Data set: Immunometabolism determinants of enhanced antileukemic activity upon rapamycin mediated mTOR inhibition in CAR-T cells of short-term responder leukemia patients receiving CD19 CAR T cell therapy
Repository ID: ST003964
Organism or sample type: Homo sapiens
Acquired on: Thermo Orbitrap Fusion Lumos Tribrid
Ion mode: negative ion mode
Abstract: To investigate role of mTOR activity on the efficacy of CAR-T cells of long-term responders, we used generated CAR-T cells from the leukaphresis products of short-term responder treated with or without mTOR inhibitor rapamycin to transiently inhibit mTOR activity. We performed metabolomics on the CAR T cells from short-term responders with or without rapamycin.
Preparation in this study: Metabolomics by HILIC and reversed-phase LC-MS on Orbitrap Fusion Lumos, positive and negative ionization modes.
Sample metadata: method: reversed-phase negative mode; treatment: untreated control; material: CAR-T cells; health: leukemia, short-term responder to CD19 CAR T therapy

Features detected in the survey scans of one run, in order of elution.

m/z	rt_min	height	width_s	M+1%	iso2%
491.0350	12.69	1.0e5	4	-	-
227.1289	12.70	7.3e5	5	-	-
251.0925	12.70	6.0e5	5	-	-
178.9931	12.70	3.9e5	34	-	-
315.1814	12.70	2.5e5	7	-	-
183.1390	12.70	1.6e5	2	-	-
565.0120	12.70	1.3e5	7	-	-
237.0157	12.71	2.5e5	66	-	-
283.1548	12.71	1.3e5	4	-	-
297.0472	12.72	5.7e5	4	-	-
269.0218	12.72	4.2e5	46	-	-
299.0325	12.72	2.1e5	47	-	-
223.0284	12.72	1.4e5	2	-	-
307.1558	12.73	1.7e5	3	-	-
329.0430	12.73	1.4e5	35	-	-
415.2337	12.73	1.3e5	8	-	-
531.0289	12.73	1.3e5	8	-	-
343.0196	12.74	6.1e5	68	-	-
292.9863	12.74	4.9e5	14	-	-
325.2021	12.74	4.0e5	34	-	-
249.0157	12.74	3.5e5	56	-	-
309.1715	12.74	1.7e5	7	-	-
162.9989	12.75	2.9e5	6	-	-
473.2390	12.75	1.5e5	4	-	-
340.0116	12.75	1.3e5	16	-	-
549.0194	12.75	1.3e5	6	-	-
121.0444	12.75	1.2e5	6	-	-
437.0448	12.75	1.2e5	6	-	-
319.0387	12.76	5.9e5	32	-	-
166.9931	12.76	2.4e5	88	-	-
573.0196	12.76	1.4e5	7	-	-
262.9946	12.77	7.3e5	73	-	-
213.0145	12.77	2.3e5	32	-	-
245.1030	12.77	1.4e5	3	-	-
571.0225	12.77	1.3e5	13	-	-
603.0296	12.77	1.3e5	7	-	-
441.0567	12.77	1.2e5	13	-	-
154.9926	12.78	3.6e5	88	-	-
275.0129	12.78	3.5e5	54	-	-
289.0283	12.78	2.7e5	34	-	-
255.1602	12.79	3.2e5	7	-	-
551.0164	12.79	1.5e5	10	-	-
140.9959	12.79	1.1e5	4	-	-
269.1757	12.80	2.4e5	31	-	-
353.1952	12.80	2.3e5	9	-	-
187.1340	12.80	1.9e5	4	-	-
292.0108	12.80	1.5e5	46	-	-
447.0474	12.80	1.4e5	13	-	-
285.0165	12.81	4.7e5	74	-	-
201.0145	12.81	1.8e5	31	-	-
323.0326	12.81	1.4e5	10	-	-
331.2491	12.82	4.3e5	5	-	-
347.0332	12.82	3.6e5	69	-	-
325.0290	12.82	2.7e5	73	-	-
287.1863	12.82	1.5e5	9	-	-
349.0491	12.82	1.5e5	38	-	-
194.9243	12.82	1.4e5	11	-	-
317.0230	12.83	5.0e5	50	-	-
297.0473	12.83	3.6e5	4	-	-
236.9793	12.84	6.6e5	6	-	-
252.9742	12.84	1.8e5	3	-	-
555.0086	12.84	1.5e5	6	-	-
497.0447	12.84	1.5e5	12	-	-
241.1446	12.84	1.4e5	5	-	-
282.9818	12.86	4.3e5	6	-	-
162.9824	12.86	1.6e5	10	-	-
157.0507	12.86	1.6e5	101	-	-
415.0408	12.87	1.7e5	31	-	-
243.0251	12.87	1.7e5	24	-	-
313.2023	12.87	1.3e5	5	-	-
131.0350	12.87	1.3e5	14	-	-
306.0068	12.87	1.2e5	3	-	-
235.0000	12.88	4.9e5	84	-	-
310.9953	12.88	4.6e5	70	-	-
277.0100	12.88	4.5e5	64	-	-
279.1598	12.88	1.8e5	4	-	-
209.1546	12.89	7.4e5	4	-	-
297.0168	12.89	4.1e5	65	-	-
239.0597	12.89	2.8e5	3	-	-
223.0284	12.89	2.6e5	6	-	-
333.0544	12.89	1.9e5	24	-	-
458.9901	12.89	1.7e5	12	-	-
383.9821	12.89	1.6e5	2	-	-
231.1421	12.89	1.4e5	7	-	-
198.9989	12.90	3.1e5	41	-	-
329.2334	12.90	1.8e5	29	-	-
281.0219	12.91	2.6e5	53	-	-
294.9825	12.92	5.0e5	7	-	-
299.1499	12.92	1.4e5	7	-	-
230.9880	12.93	6.2e5	31	-	-
288.9916	12.93	5.6e5	70	-	-
191.1078	12.93	5.1e5	5	-	-
270.2074	12.93	3.9e5	4	-	-
248.0800	12.93	2.3e5	76	-	-
259.0193	12.93	1.9e5	57	-	-
279.0258	12.93	1.9e5	55	-	-
315.0075	12.93	7.2e5	65	-	-
318.9825	12.93	7.2e5	36	-	-
316.9866	12.93	7.1e5	22	-	-
219.0051	12.93	4.2e5	49	-	-
329.0231	12.93	3.5e5	51	-	-
200.9978	12.93	1.7e5	8	-	-
412.9876	12.93	1.4e5	10	-	-
252.9907	12.94	5.2e5	110	-	-
311.1865	12.94	2.4e5	3	-	-
409.0503	12.94	1.7e5	49	-	-
351.0448	12.95	3.9e5	46	-	-
236.0962	12.95	2.2e5	12	-	-
295.0011	12.96	7.1e5	49	-	-
296.9794	12.96	5.3e5	9	-	-
293.0040	12.96	4.6e5	69	-	-
448.3071	12.96	3.5e5	4	-	-
227.0123	12.96	2.5e5	65	-	-
312.1721	12.96	2.2e5	43	-	-
331.0388	12.96	2.2e5	41	-	-
343.0388	12.96	1.8e5	21	-	-
561.0194	12.96	1.7e5	4	-	-
280.9851	12.97	7.0e5	49	-	-
301.0284	12.97	2.8e5	44	-	-
573.0196	12.97	1.5e5	7	-	-
311.0326	12.97	1.4e5	37	-	-
310.9773	12.98	1.8e5	6	-	-
341.0230	12.99	3.7e5	54	-	-
411.2390	12.99	3.5e5	4	-	-
399.2368	12.99	3.5e5	4	-	-
365.0236	13.00	7.3e5	74	-	-
375.0261	13.00	4.8e5	70	-	-
349.0292	13.00	4.2e5	59	-	-
357.0363	13.00	2.1e5	38	-	-
313.0291	13.00	1.8e5	16	-	-
291.0263	13.00	1.6e5	48	-	-
545.0061	13.00	1.2e5	3	-	-
342.9830	13.01	5.3e5	21	-	-
251.0116	13.01	3.5e5	52	-	-
307.0190	13.02	7.3e5	30	-	-
283.1913	13.04	7.3e5	39	-	-
245.0210	13.04	1.8e5	32	-	-
365.0603	13.04	1.5e5	9	-	-
287.2227	13.05	2.8e5	8	-	-
549.0191	13.05	1.7e5	8	-	-
393.0170	13.06	6.9e5	70	-	-
245.0028	13.06	6.7e5	65	-	-
356.9793	13.06	2.0e5	9	-	-
224.9960	13.07	7.0e5	47	-	-
324.0169	13.07	2.1e5	30	-	-
313.0107	13.08	6.4e5	64	-	-
385.0299	13.08	5.5e5	72	-	-
379.0394	13.08	3.1e5	55	-	-
555.0084	13.08	2.1e5	12	-	-
239.0137	13.08	2.0e5	144	-	-
157.0507	13.08	2.0e5	7	-	-
312.9919	13.09	6.0e5	58	-	-
261.0156	13.09	4.4e5	48	-	-
351.0259	13.09	3.1e5	62	-	-
475.1972	13.09	2.5e5	3	-	-
391.0393	13.09	2.5e5	51	-	-
535.0025	13.09	1.7e5	3	-	-
353.0238	13.10	6.5e5	75	-	-
347.0137	13.10	6.4e5	58	-	-
231.0052	13.10	5.0e5	56	-	-
339.0255	13.10	4.0e5	50	-	-
309.0169	13.10	3.8e5	55	-	-
306.9824	13.10	3.6e5	25	-	-
327.0260	13.10	3.1e5	89	-	-
399.0458	13.10	2.3e5	43	-	-
293.0222	13.11	3.0e5	37	-	-
389.0427	13.11	2.1e5	36	-	-
321.0351	13.11	1.7e5	30	-	-
323.1504	13.11	1.7e5	2	-	-
333.0543	13.11	1.6e5	4	-	-
286.2105	13.12	1.9e5	4	-	-
407.0330	13.13	4.0e5	61	-	-
573.0189	13.13	1.8e5	5	-	-
220.1469	13.14	6.3e5	5	-	-
251.1288	13.14	5.6e5	6	-	-
411.0461	13.15	3.1e5	54	-	-
295.0199	13.15	2.7e5	97	-	-
187.1340	13.15	2.6e5	5	-	-
345.0352	13.15	1.8e5	22	-	-
541.0317	13.15	1.8e5	11	-	-
349.0114	13.16	6.9e5	115	-	-
328.9860	13.16	3.8e5	39	-	-
298.9761	13.16	3.7e5	10	-	-
331.0210	13.16	3.5e5	140	-	-
241.1445	13.16	3.5e5	11	-	-
423.0461	13.16	1.9e5	23	-	-
421.0491	13.16	1.9e5	17	-	-
359.0138	13.17	6.7e5	48	-	-
319.0191	13.17	6.4e5	43	-	-
397.0300	13.17	6.0e5	67	-	-
417.0366	13.17	4.5e5	63	-	-
263.0123	13.17	4.0e5	125	-	-
427.0402	13.17	3.3e5	98	-	-
548.9997	13.17	1.7e5	6	-	-
557.0449	13.17	1.6e5	5	-	-
585.0189	13.17	1.5e5	2	-	-
307.1559	13.17	1.5e5	4	-	-
425.0239	13.18	6.2e5	65	-	-
345.0166	13.18	6.2e5	63	-	-
299.0129	13.18	5.4e5	64	-	-
